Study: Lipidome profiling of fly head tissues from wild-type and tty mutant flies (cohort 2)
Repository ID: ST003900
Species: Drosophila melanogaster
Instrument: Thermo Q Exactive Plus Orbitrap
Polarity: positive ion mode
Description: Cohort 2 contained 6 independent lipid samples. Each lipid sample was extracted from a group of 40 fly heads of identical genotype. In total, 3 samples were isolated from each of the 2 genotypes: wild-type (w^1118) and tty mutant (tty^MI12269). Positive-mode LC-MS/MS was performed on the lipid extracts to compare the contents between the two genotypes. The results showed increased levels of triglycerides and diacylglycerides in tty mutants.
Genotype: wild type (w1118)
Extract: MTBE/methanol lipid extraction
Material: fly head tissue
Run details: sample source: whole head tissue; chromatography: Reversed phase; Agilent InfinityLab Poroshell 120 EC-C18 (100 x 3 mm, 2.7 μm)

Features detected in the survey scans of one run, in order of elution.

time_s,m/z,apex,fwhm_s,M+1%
905,812.696,1.3e5,13,-
905,873.713,1.3e5,11,-
906,672.604,7.5e5,8,-
906,864.764,7.4e5,13,-
906,778.654,6.0e5,12,-
906,732.613,5.9e5,10,42
906,839.672,5.8e5,11,-
906,764.675,5.0e5,16,-
906,668.618,3.4e5,9,43
906,626.608,2.8e5,8,40
906,868.416,2.6e5,10,-
906,796.701,2.1e5,12,-
906,770.558,1.9e5,9,-
906,925.771,1.3e5,12,-
906,795.571,2.2e5,5,-
906,594.943,1.7e5,26,-
906,437.362,1.5e5,8,-
907,795.474,1.8e5,8,-
907,798.787,2.1e5,16,-
907,805.673,1.7e5,11,-
907,717.542,1.3e5,7,-
908,841.689,5.5e5,9,54
908,819.530,4.1e5,7,48
908,729.542,3.9e5,6,48
908,572.524,2.9e5,7,40
908,520.436,2.5e5,56,-
908,725.568,2.2e5,8,64
908,791.693,1.8e5,10,-
908,459.423,1.3e5,38,-
909,647.458,7.1e5,9,-
909,758.628,1.4e5,11,-
909,860.732,8.3e5,10,-
909,739.584,7.7e5,10,-
909,703.575,1.6e5,7,-
909,1099.613,1.6e5,9,75
909,888.763,1.5e5,6,-
909,747.632,1.4e5,12,-
910,822.717,3.1e5,23,-
910,749.547,2.7e5,7,-
910,699.594,1.4e5,8,-
910,326.253,1.4e5,11,-
911,771.570,6.4e5,9,-
911,805.710,4.3e5,10,-
911,740.587,4.2e5,8,-
911,648.461,3.8e5,8,-
911,815.674,3.1e5,3,-
911,652.623,2.2e5,9,40
911,904.795,2.0e5,5,-
911,775.735,1.8e5,9,-
911,616.565,1.6e5,9,-
911,774.623,1.5e5,8,-
911,705.542,1.0e6,7,49
911,757.700,7.2e5,11,-
911,811.721,6.3e5,9,36
911,866.779,4.0e5,7,63
911,727.565,3.5e5,7,-
911,804.670,3.2e5,9,-
911,848.732,2.4e5,24,67
911,855.702,2.1e5,5,-
911,865.687,1.9e5,14,63
911,928.791,1.7e5,7,-
911,685.180,1.6e5,10,50
911,714.623,1.5e5,6,-
912,688.624,6.7e5,7,-
912,725.637,3.2e5,5,32
912,891.783,1.9e5,6,-
912,785.704,1.3e5,5,-
912,563.915,1.3e5,49,-
912,464.348,1.3e5,15,-
912,467.380,2.3e5,3,-
913,804.706,8.4e5,10,-
913,746.628,3.0e5,11,-
913,798.638,1.7e5,4,-
913,684.043,1.7e5,6,-
913,724.633,8.4e5,6,-
913,861.736,4.9e5,10,-
913,772.574,3.1e5,8,-
913,774.731,2.8e5,12,-
913,906.811,2.6e5,13,68
913,784.702,2.2e5,9,-
913,758.702,1.7e5,10,-
913,510.400,1.6e5,23,-
913,868.786,1.5e5,7,-
913,479.409,1.3e5,7,-
913,374.326,1.3e5,16,-
915,810.717,9.1e5,11,-
915,818.722,6.9e5,15,-
915,732.561,3.8e5,10,-
915,815.448,3.6e5,12,-
915,765.598,2.2e5,7,-
916,811.497,1.1e6,11,-
916,727.583,5.2e5,11,-
916,781.674,3.4e5,13,-
916,886.747,1.9e5,11,-
916,868.706,1.9e5,15,-
916,920.826,1.7e5,13,80
916,879.567,1.6e5,11,-
916,468.390,1.6e5,4,-
916,927.787,1.7e5,12,-
916,441.384,1.6e5,8,-
916,667.588,1.3e5,8,-
917,797.586,4.8e5,12,54
917,740.638,2.3e5,11,-
917,750.649,2.2e5,4,-
917,731.557,9.0e5,10,-
917,892.795,4.3e5,9,59
917,783.714,3.9e5,6,-
917,466.396,3.4e5,11,-
917,819.725,3.2e5,15,-
917,628.623,2.0e5,7,-
917,805.672,1.7e5,6,-
917,482.405,1.5e5,18,-
917,710.027,1.3e5,10,-
917,830.721,1.3e5,7,-
918,438.378,1.7e5,5,-
918,548.467,1.3e5,14,-
918,702.641,1.3e5,5,-
919,851.751,2.7e5,12,-
919,728.587,2.2e5,14,-
919,824.732,1.9e5,11,-
919,534.451,1.6e5,10,-
919,711.230,1.4e5,9,-
919,465.393,1.0e6,11,-
919,808.729,9.6e5,4,-
919,786.659,6.3e5,11,-
919,797.731,6.2e5,8,-
919,867.704,3.0e5,9,-
919,492.404,2.5e5,2,-
919,693.602,2.5e5,11,-
919,814.674,2.0e5,13,-
919,932.826,1.6e5,8,-
919,705.590,1.4e5,6,-
919,811.641,1.3e5,4,-
920,814.444,8.6e5,12,-
921,825.815,4.0e5,14,84
921,701.639,3.9e5,9,-
921,812.488,3.1e5,4,-
921,878.779,2.7e5,9,-
921,591.946,1.3e5,7,-
921,703.584,1.0e6,8,49
921,730.603,7.6e5,6,19
921,757.572,5.3e5,8,-
921,823.747,4.8e5,5,-
921,850.748,4.0e5,24,-
921,807.690,3.7e5,15,-
921,834.745,3.5e5,2,-
921,787.662,3.3e5,12,-
921,823.602,2.8e5,7,56
921,803.766,2.6e5,8,-
921,876.763,2.3e5,10,-
921,481.424,2.3e5,11,-
921,431.261,2.1e5,4,-
921,777.641,1.7e5,3,-
921,625.968,1.3e5,3,-
921,445.277,1.3e5,5,-
922,453.393,1.9e5,10,-
922,766.654,1.7e5,11,-
922,776.747,1.6e5,6,-
922,644.597,2.5e5,4,-
923,863.751,9.5e5,10,-
923,806.686,6.7e5,11,-
923,791.694,2.4e5,5,-
923,753.599,2.3e5,11,50
923,491.409,2.2e5,11,-
923,844.737,2.1e5,6,-
923,889.868,1.9e5,7,-
923,774.659,1.0e6,9,58
923,888.763,4.8e5,8,52
923,832.702,3.6e5,9,-
923,847.560,2.2e5,7,57
923,783.588,1.7e5,6,-
924,879.783,1.4e5,8,-
924,479.409,1.3e5,6,-
924,795.706,2.3e5,5,-
925,755.615,4.8e5,10,55
925,793.629,3.7e5,11,-
925,904.795,2.1e5,10,-
925,368.263,2.1e5,5,-
925,712.039,2.0e5,7,-
925,799.601,5.5e5,6,-
925,838.747,5.4e5,9,-
925,473.439,1.4e5,8,-
926,450.333,1.7e5,17,-
926,742.655,1.6e5,4,-
926,733.573,8.0e5,7,65
927,864.763,1.0e6,10,76
927,802.762,4.6e5,3,-
927,740.520,3.2e5,2,-
927,859.755,2.8e5,9,-
927,760.592,2.6e5,6,-
927,510.399,1.9e5,5,-
927,598.451,1.8e5,15,-
927,873.773,1.8e5,4,-
927,903.882,1.7e5,7,-
928,839.750,2.9e5,11,-
928,794.634,2.4e5,7,-
928,825.763,1.1e6,11,-
928,716.657,9.2e5,10,-
928,811.746,7.3e5,9,-
928,858.752,4.1e5,12,-
928,800.606,3.0e5,8,-
928,800.748,2.2e5,8,-
928,497.447,1.9e5,6,-
928,377.320,1.4e5,17,-
929,565.910,6.4e5,82,-
929,739.294,2.0e5,11,-
929,800.673,1.9e5,10,-
929,464.348,1.8e5,7,-
929,468.390,1.3e5,4,-
930,533.884,2.1e5,16,-
930,825.618,3.5e5,11,82
930,891.783,3.4e5,9,-
930,717.660,1.7e5,7,-
931,815.694,9.0e5,11,23
931,778.679,8.4e5,4,43
931,721.633,4.3e5,4,-
931,467.384,1.7e5,3,-
931,839.528,4.3e5,12,-
931,837.768,3.1e5,3,-
932,481.424,2.9e5,11,-
932,493.396,1.5e5,8,-
933,494.428,7.8e5,11,-
933,740.521,2.4e5,4,-
933,554.425,2.0e5,17,-
933,550.628,1.5e5,7,-
933,747.647,2.4e5,7,-
933,851.633,2.1e5,7,-
933,904.796,1.7e5,7,-
934,818.722,7.7e5,3,-
934,759.589,6.6e5,10,-
934,851.777,6.4e5,8,-
934,890.779,4.4e5,15,-
934,826.621,3.3e5,5,-
934,732.618,3.0e5,9,-
934,597.936,2.8e5,39,-
934,835.723,2.6e5,5,-
934,520.444,2.3e5,7,-
934,738.021,2.2e5,12,-
934,829.652,1.9e5,6,-
934,764.006,1.6e5,6,-
935,873.771,2.7e5,9,-
935,853.846,2.5e5,13,-
935,781.629,2.3e5,6,-
935,878.778,2.2e5,6,-
935,315.122,1.4e5,5,-
935,758.569,2.0e5,10,-
935,686.502,1.5e5,4,-
936,852.637,2.2e5,5,-
936,689.557,1.8e5,16,-
936,771.637,1.1e6,8,21
936,882.731,1.1e6,8,-
936,817.610,9.1e5,7,62
936,755.684,6.7e5,8,-
936,519.440,6.4e5,9,-
936,731.616,5.9e5,9,-
936,785.603,4.3e5,11,62
936,533.884,2.2e5,16,-
936,536.957,1.3e5,7,-
937,828.648,3.0e5,8,-
937,750.558,1.8e5,8,-
938,896.748,6.1e5,7,-
938,883.735,6.0e5,10,42
938,872.768,3.4e5,16,-
938,507.440,2.1e5,9,-
938,783.646,9.1e5,6,-
938,758.633,5.7e5,7,-
938,897.751,5.7e5,5,-
938,828.706,3.5e5,9,-
938,840.707,2.8e5,9,-
938,811.620,2.5e5,8,-
938,933.829,2.0e5,4,-
938,672.628,1.4e5,5,-
939,770.714,2.1e5,5,-
939,360.180,1.9e5,15,-
940,900.800,1.2e6,8,59
940,757.631,1.1e6,8,-
940,821.662,1.1e6,6,62
940,887.787,7.9e5,7,-
940,932.825,3.0e5,16,-
940,406.279,2.6e5,3,-
940,827.634,2.3e5,7,-
940,785.653,1.6e5,4,-
940,761.604,3.4e5,6,-
940,547.438,1.6e5,3,-
940,496.420,1.3e5,3,-
941,684.203,1.3e5,8,-
941,892.793,1.9e5,11,-
942,886.784,1.2e6,8,-
942,813.763,9.0e5,9,-
942,784.650,5.6e5,9,-
942,853.650,3.1e5,11,-
942,809.662,2.8e5,13,-
942,598.451,2.4e5,4,-
942,520.435,2.0e5,13,-
942,431.262,1.9e5,15,-
942,524.475,1.9e5,5,-
942,762.609,1.6e5,5,-
942,388.341,1.5e5,2,-
942,566.911,1.4e5,5,-
942,486.355,2.1e5,103,-
943,787.619,4.9e5,7,-
944,496.443,1.1e6,10,20
944,766.019,2.3e5,9,-
944,854.798,2.6e5,8,-
944,495.413,2.3e5,5,-
944,912.800,1.9e5,5,-
945,629.086,1.3e5,5,-
946,450.332,1.5e5,8,-
946,866.556,6.5e5,15,25
946,730.531,1.7e5,9,-
947,548.475,5.3e5,11,-
947,749.664,5.1e5,7,-
947,800.671,3.0e5,10,-
947,757.701,2.7e5,12,-
948,813.635,5.0e5,14,-
948,775.680,3.8e5,10,-
948,788.624,3.3e5,4,-
948,521.421,2.0e5,5,-
948,549.451,1.6e5,5,-
948,368.263,1.4e5,4,-
948,758.570,1.6e5,3,-
949,547.442,1.7e5,3,-
949,642.478,2.1e5,8,-
949,793.414,1.9e5,10,-
950,796.718,1.1e6,10,-
950,879.664,2.5e5,12,-
950,799.667,9.4e5,11,-
950,868.738,3.6e5,14,67
950,814.638,3.2e5,10,-
950,792.001,1.7e5,10,-
951,840.653,2.4e5,7,-
951,450.332,1.8e5,4,-
951,718.537,1.6e5,6,-
951,547.471,1.0e6,13,-
951,822.734,8.1e5,8,18
951,593.941,5.0e5,4,27
951,759.645,2.3e5,11,-
951,360.180,1.8e5,17,-
951,566.912,1.6e5,8,-
952,610.184,1.4e5,17,-
952,309.226,2.3e5,6,-
953,399.250,2.8e5,10,-
953,380.279,1.3e5,8,-
953,574.490,1.3e5,5,-
954,598.451,1.4e5,6,-
954,811.678,9.4e5,7,57
954,535.471,2.8e5,6,-
954,523.462,1.4e5,3,-
954,865.665,1.4e5,2,-
954,744.687,1.3e5,4,-
955,785.662,8.6e5,9,70
956,856.737,5.8e5,9,51
956,839.650,3.2e5,8,-
956,459.423,1.3e5,8,-
956,940.831,2.5e5,8,-
956,838.697,2.2e5,5,-
956,554.426,1.8e5,6,-
958,573.487,2.6e5,10,-
958,954.847,2.5e5,7,-
958,478.388,1.5e5,7,-
958,308.279,1.4e5,4,-
958,406.279,1.4e5,8,-
958,523.471,9.2e5,11,32
958,774.666,7.4e5,7,-
958,882.828,3.3e5,12,-
958,863.689,3.0e5,6,-
958,941.833,2.7e5,4,-
958,492.404,1.7e5,6,-
959,837.692,2.4e5,10,-
959,533.884,1.9e5,17,-
959,882.683,2.1e5,5,-
960,777.695,3.7e5,12,-
960,794.013,2.3e5,7,-
960,875.707,2.3e5,6,-
960,598.452,1.5e5,5,-
961,550.490,1.0e6,11,-
961,881.681,2.6e5,7,-
961,795.434,1.8e5,8,-
961,825.734,1.6e5,3,-
961,855.810,3.9e5,10,-
961,882.723,3.9e5,9,-
961,550.459,1.4e5,6,-
962,380.279,1.6e5,2,-
962,893.584,7.3e5,12,-
962,815.652,3.9e5,15,-
962,551.493,2.6e5,6,-
963,714.652,1.9e5,4,-
963,578.522,1.5e5,5,-
964,897.771,2.5e5,9,-
964,799.738,2.4e5,12,-
964,594.943,1.8e5,3,-
964,406.279,1.7e5,6,-
964,577.484,1.4e5,5,-
965,894.587,3.4e5,10,-
965,576.506,4.0e5,12,-
965,896.769,3.5e5,7,-
965,764.573,2.8e5,16,-
965,821.485,2.1e5,11,-
965,885.700,1.6e5,11,-
966,828.701,3.2e5,13,-
